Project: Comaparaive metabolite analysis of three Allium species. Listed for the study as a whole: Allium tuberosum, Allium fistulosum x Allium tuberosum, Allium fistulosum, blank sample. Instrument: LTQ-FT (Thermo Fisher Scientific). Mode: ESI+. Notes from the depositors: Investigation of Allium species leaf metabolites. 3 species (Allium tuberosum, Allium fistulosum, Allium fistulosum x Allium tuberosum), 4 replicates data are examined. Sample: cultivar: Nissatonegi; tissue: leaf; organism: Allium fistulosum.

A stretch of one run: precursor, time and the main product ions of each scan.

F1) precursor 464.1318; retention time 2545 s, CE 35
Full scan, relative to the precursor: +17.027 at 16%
> (194.094, 195)
> (195.081, 999)
> (196.028, 230)
> (196.970, 188)
> (207.100, 292)
> (208.061, 159)
> (209.153, 507)
> (210.068, 170)
> (227.944, 107)
> (356.184, 122)
> (422.895, 338)
> (424.070, 144)
> (428.172, 206)
> (445.309, 612)
> (446.347, 380)
> (448.179, 178)
> (448.964, 138)
> (455.014, 351)

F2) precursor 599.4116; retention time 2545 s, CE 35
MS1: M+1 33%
> (203.246, 127)
> (221.196, 999)
> (235.189, 68)
> (247.137, 108)
> (281.149, 64)
> (287.193, 58)
> (299.285, 210)
> (327.332, 65)
> (365.249, 90)
> (373.304, 71)
> (391.392, 363)
> (419.313, 114)
> (427.289, 207)
> (505.444, 57)
> (507.306, 377)
> (525.218, 62)
> (543.513, 65)
> (581.356, 500)

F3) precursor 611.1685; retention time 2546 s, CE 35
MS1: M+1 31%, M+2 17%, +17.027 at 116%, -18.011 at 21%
> (195.104, 109)
> (196.205, 48)
> (236.151, 57)
> (237.208, 43)
> (365.212, 67)
> (366.321, 120)
> (368.167, 77)
> (369.271, 96)
> (397.213, 430)
> (398.267, 999)
> (399.334, 122)
> (436.180, 74)
> (437.205, 161)
> (448.230, 385)
> (449.252, 995)
> (450.328, 123)
> (578.320, 341)
> (579.340, 66)

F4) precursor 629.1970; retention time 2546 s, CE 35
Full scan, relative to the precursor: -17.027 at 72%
> (207.065, 207)
> (223.125, 355)
> (224.028, 265)
> (355.117, 258)
> (356.096, 290)
> (369.097, 189)
> (371.118, 719)
> (372.074, 920)
> (430.042, 225)
> (445.059, 273)
> (445.896, 246)
> (549.512, 167)
> (582.930, 396)
> (593.532, 999)
> (598.372, 170)
> (610.437, 515)
> (611.283, 371)
> (614.283, 262)

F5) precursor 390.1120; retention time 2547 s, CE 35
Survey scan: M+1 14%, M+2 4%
> (136.992, 210)
> (165.072, 166)
> (249.125, 150)
> (259.018, 118)
> (307.982, 999)
> (335.354, 151)
> (346.015, 359)
> (349.158, 192)
> (353.149, 128)
> (354.368, 185)
> (360.125, 258)
> (362.198, 216)
> (363.828, 106)
> (370.346, 151)
> (371.408, 405)
> (372.304, 613)
> (374.868, 402)
> (375.883, 255)

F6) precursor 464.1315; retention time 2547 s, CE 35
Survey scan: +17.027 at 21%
> (177.973, 148)
> (193.075, 505)
> (194.156, 268)
> (195.153, 999)
> (208.130, 439)
> (209.116, 934)
> (210.116, 168)
> (211.101, 232)
> (227.067, 171)
> (324.893, 223)
> (406.326, 145)
> (418.083, 146)
> (420.730, 163)
> (432.383, 234)
> (437.131, 146)
> (445.439, 497)
> (446.345, 525)
> (454.060, 209)

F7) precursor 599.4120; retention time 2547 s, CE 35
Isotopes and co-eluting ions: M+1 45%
> (203.219, 135)
> (207.214, 76)
> (209.146, 67)
> (211.257, 65)
> (221.191, 999)
> (247.152, 166)
> (299.229, 144)
> (327.329, 67)
> (365.344, 94)
> (373.411, 76)
> (391.274, 315)
> (419.348, 169)
> (427.407, 209)
> (441.335, 79)
> (453.291, 62)
> (507.327, 442)
> (563.358, 122)
> (581.408, 429)

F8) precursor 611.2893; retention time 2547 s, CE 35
> (195.072, 143)
> (196.134, 68)
> (236.111, 43)
> (365.171, 57)
> (366.234, 120)
> (368.225, 68)
> (369.189, 103)
> (397.223, 373)
> (398.266, 999)
> (399.267, 160)
> (436.193, 56)
> (437.176, 149)
> (448.270, 444)
> (449.210, 980)
> (450.210, 165)
> (578.292, 321)
> (579.228, 87)
> (593.232, 51)

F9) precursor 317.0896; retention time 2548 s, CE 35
> (205.127, 87)
> (223.193, 100)
> (242.831, 162)
> (247.049, 89)
> (258.899, 145)
> (260.904, 166)
> (261.820, 115)
> (271.098, 473)
> (271.719, 119)
> (273.751, 235)
> (279.083, 76)
> (280.313, 151)
> (288.953, 242)
> (295.100, 151)
> (296.065, 156)
> (298.334, 999)
> (308.025, 188)
> (309.083, 416)

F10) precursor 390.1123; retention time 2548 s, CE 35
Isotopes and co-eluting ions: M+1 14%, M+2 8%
> (164.165, 211)
> (178.046, 70)
> (251.137, 79)
> (277.002, 139)
> (299.248, 85)
> (307.963, 999)
> (322.034, 95)
> (343.293, 98)
> (344.125, 110)
> (346.369, 90)
> (349.137, 178)
> (352.863, 103)
> (364.097, 80)
> (371.299, 214)
> (372.451, 509)
> (375.130, 185)
> (381.286, 65)
> (386.888, 69)

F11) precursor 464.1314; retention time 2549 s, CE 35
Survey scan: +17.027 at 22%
> (192.984, 329)
> (194.204, 299)
> (195.053, 999)
> (208.060, 527)
> (209.115, 839)
> (210.048, 100)
> (211.090, 228)
> (226.990, 163)
> (287.981, 101)
> (377.874, 164)
> (390.195, 147)
> (399.444, 103)
> (400.102, 113)
> (445.276, 244)
> (446.068, 491)
> (446.790, 118)
> (448.037, 130)
> (448.890, 126)

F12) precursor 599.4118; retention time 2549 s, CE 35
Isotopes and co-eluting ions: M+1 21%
> (183.169, 65)
> (207.142, 72)
> (209.205, 69)
> (211.229, 86)
> (221.155, 999)
> (247.184, 133)
> (287.286, 79)
> (299.244, 140)
> (365.347, 66)
> (373.389, 84)
> (391.261, 484)
> (401.038, 77)
> (419.297, 195)
> (427.314, 236)
> (507.386, 616)
> (525.347, 88)
> (563.459, 124)
> (581.349, 579)

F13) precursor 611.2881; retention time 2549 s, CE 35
> (195.147, 133)
> (196.095, 51)
> (236.229, 53)
> (365.305, 65)
> (366.255, 135)
> (367.323, 44)
> (368.244, 56)
> (369.206, 95)
> (397.230, 384)
> (398.230, 999)
> (399.202, 165)
> (436.310, 76)
> (437.184, 121)
> (448.212, 428)
> (449.203, 961)
> (450.183, 236)
> (578.242, 319)
> (579.399, 78)

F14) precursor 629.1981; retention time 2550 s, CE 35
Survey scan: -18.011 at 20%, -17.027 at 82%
> (208.107, 209)
> (223.062, 617)
> (224.053, 198)
> (267.005, 261)
> (355.054, 491)
> (356.122, 673)
> (368.997, 235)
> (370.998, 999)
> (372.001, 894)
> (415.342, 187)
> (430.035, 184)
> (444.888, 484)
> (445.822, 297)
> (549.483, 166)
> (593.243, 427)
> (593.865, 286)
> (610.150, 226)
> (611.438, 529)

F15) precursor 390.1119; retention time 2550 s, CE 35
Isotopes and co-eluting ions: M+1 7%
> (137.048, 175)
> (164.197, 313)
> (165.183, 448)
> (307.915, 999)
> (316.059, 142)
> (324.056, 119)
> (331.083, 150)
> (349.252, 253)
> (362.404, 141)
> (363.199, 120)
> (368.233, 155)
> (371.320, 427)
> (374.355, 109)
> (375.056, 304)
> (375.996, 287)
> (381.186, 120)
> (382.309, 111)
> (382.986, 137)

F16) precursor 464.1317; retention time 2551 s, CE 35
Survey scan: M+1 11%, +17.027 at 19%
> (194.124, 277)
> (195.189, 999)
> (196.087, 89)
> (207.190, 84)
> (208.134, 133)
> (209.052, 543)
> (209.911, 152)
> (211.116, 165)
> (281.045, 92)
> (383.133, 85)
> (415.211, 104)
> (423.426, 80)
> (428.071, 92)
> (435.779, 95)
> (445.349, 459)
> (446.240, 348)
> (447.543, 125)
> (449.016, 158)

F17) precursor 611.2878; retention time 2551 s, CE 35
> (195.136, 125)
> (196.225, 61)
> (236.174, 59)
> (365.266, 56)
> (366.224, 120)
> (368.221, 54)
> (369.232, 111)
> (397.280, 409)
> (398.281, 995)
> (399.257, 167)
> (436.218, 70)
> (437.205, 128)
> (448.230, 437)
> (449.264, 999)
> (450.364, 199)
> (578.310, 320)
> (579.357, 77)
> (593.346, 53)

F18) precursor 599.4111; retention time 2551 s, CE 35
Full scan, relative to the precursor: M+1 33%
> (197.069, 77)
> (203.261, 104)
> (207.174, 89)
> (221.192, 999)
> (235.235, 74)
> (247.249, 81)
> (287.316, 77)
> (299.119, 118)
> (373.331, 83)
> (391.266, 279)
> (419.290, 133)
> (427.328, 159)
> (441.234, 82)
> (507.314, 664)
> (543.473, 87)
> (563.196, 109)
> (580.767, 87)
> (581.452, 524)

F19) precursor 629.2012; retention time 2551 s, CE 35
> (191.005, 142)
> (207.082, 270)
> (208.066, 125)
> (222.967, 315)
> (224.080, 255)
> (355.150, 345)
> (356.085, 471)
> (370.987, 999)
> (372.040, 792)
> (389.034, 135)
> (445.773, 314)
> (549.406, 155)
> (582.748, 196)
> (592.737, 167)
> (593.662, 468)
> (597.405, 130)
> (610.568, 546)
> (611.417, 251)

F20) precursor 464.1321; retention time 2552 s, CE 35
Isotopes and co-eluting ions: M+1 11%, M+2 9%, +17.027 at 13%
> (192.996, 347)
> (194.172, 245)
> (195.138, 999)
> (196.189, 229)
> (207.070, 290)
> (209.057, 502)
> (324.363, 154)
> (325.069, 151)
> (371.954, 187)
> (399.705, 124)
> (415.395, 193)
> (423.034, 121)
> (427.826, 182)
> (432.373, 114)
> (438.991, 112)
> (445.423, 211)
> (446.381, 544)
> (448.756, 278)

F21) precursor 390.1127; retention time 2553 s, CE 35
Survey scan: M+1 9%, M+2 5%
> (137.174, 323)
> (164.107, 399)
> (164.968, 261)
> (210.191, 137)
> (220.122, 142)
> (250.185, 177)
> (308.026, 411)
> (312.257, 214)
> (321.954, 253)
> (343.006, 316)
> (348.675, 145)
> (361.032, 139)
> (366.311, 125)
> (371.344, 196)
> (372.261, 999)
> (375.108, 357)
> (376.026, 207)
> (380.705, 275)

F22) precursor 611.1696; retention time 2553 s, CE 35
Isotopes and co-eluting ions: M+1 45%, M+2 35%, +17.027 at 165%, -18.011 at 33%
> (195.080, 146)
> (196.227, 45)
> (236.196, 53)
> (365.351, 49)
> (366.313, 97)
> (368.210, 92)
> (369.235, 106)
> (397.250, 421)
> (398.264, 952)
> (399.234, 165)
> (436.166, 86)
> (437.240, 104)
> (448.207, 438)
> (449.248, 999)
> (450.282, 160)
> (578.273, 269)
> (579.310, 101)
> (592.170, 41)

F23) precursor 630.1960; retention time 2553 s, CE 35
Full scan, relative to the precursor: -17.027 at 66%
> (207.119, 558)
> (267.012, 438)
> (313.217, 298)
> (354.989, 570)
> (357.208, 545)
> (371.089, 644)
> (372.233, 603)
> (373.084, 999)
> (417.486, 322)
> (446.935, 633)
> (515.996, 586)
> (542.751, 528)
> (594.575, 902)
> (610.757, 379)
> (611.710, 603)
> (612.476, 504)
> (613.228, 305)
> (614.835, 337)

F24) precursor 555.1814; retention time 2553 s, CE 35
> (379.257, 153)
> (426.314, 163)
> (451.808, 158)
> (458.394, 202)
> (467.048, 155)
> (474.352, 215)
> (511.848, 182)
> (530.215, 190)
> (530.928, 177)
> (532.976, 226)
> (534.661, 377)
> (536.364, 449)
> (537.215, 530)
> (538.241, 999)
> (538.954, 233)
> (539.657, 334)
> (543.332, 232)
> (548.596, 971)

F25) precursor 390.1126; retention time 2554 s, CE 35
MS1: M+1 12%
> (137.148, 226)
> (148.899, 110)
> (192.897, 79)
> (251.003, 138)
> (281.905, 150)
> (297.149, 109)
> (298.052, 282)
> (308.094, 999)
> (321.978, 156)
> (343.945, 198)
> (348.796, 96)
> (354.390, 83)
> (371.330, 329)
> (372.319, 927)
> (373.101, 120)
> (375.066, 105)
> (375.986, 107)
> (382.241, 125)

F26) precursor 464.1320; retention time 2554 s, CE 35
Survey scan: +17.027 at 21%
> (192.961, 239)
> (194.115, 191)
> (195.108, 999)
> (196.144, 158)
> (207.097, 241)
> (209.015, 580)
> (210.786, 404)
> (219.216, 95)
> (227.080, 108)
> (288.343, 200)
> (353.088, 92)
> (418.015, 190)
> (423.000, 270)
> (427.856, 189)
> (445.433, 831)
> (446.426, 401)
> (447.417, 103)
> (455.078, 176)

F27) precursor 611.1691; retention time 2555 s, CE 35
> (195.159, 161)
> (196.119, 69)
> (236.140, 51)
> (365.151, 52)
> (366.204, 143)
> (368.228, 70)
> (369.260, 112)
> (397.281, 417)
> (398.266, 994)
> (399.348, 127)
> (436.167, 77)
> (437.178, 149)
> (448.231, 459)
> (449.238, 999)
> (450.310, 167)
> (578.272, 340)
> (579.259, 69)
> (593.373, 56)

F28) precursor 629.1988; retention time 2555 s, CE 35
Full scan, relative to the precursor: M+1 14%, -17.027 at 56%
> (207.046, 214)
> (208.065, 162)
> (223.069, 426)
> (252.070, 142)
> (267.118, 358)
> (354.931, 460)
> (356.081, 803)
> (370.852, 783)
> (371.961, 999)
> (444.960, 249)
> (445.936, 585)
> (542.268, 143)
> (573.263, 180)
> (593.252, 364)
> (594.088, 334)
> (610.327, 378)
> (611.229, 517)
> (612.359, 161)

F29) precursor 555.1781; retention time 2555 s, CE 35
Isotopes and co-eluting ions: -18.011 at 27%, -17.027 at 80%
> (407.086, 425)
> (452.773, 474)
> (474.865, 459)
> (481.751, 306)
> (495.370, 462)
> (505.816, 304)
> (510.881, 336)
> (523.187, 520)
> (530.460, 295)
> (531.323, 317)
> (534.588, 562)
> (536.266, 651)
> (537.217, 670)
> (538.368, 857)
> (539.830, 475)
> (543.257, 682)
> (548.386, 999)
> (549.086, 289)

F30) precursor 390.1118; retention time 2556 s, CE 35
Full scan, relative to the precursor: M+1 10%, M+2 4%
> (164.088, 287)
> (165.122, 490)
> (177.866, 209)
> (179.203, 161)
> (249.102, 137)
> (296.761, 107)
> (308.064, 999)
> (314.354, 130)
> (346.156, 169)
> (349.329, 217)
> (351.219, 187)
> (354.423, 111)
> (355.402, 175)
> (364.927, 155)
> (371.876, 496)
> (372.683, 275)
> (374.896, 363)
> (375.963, 112)
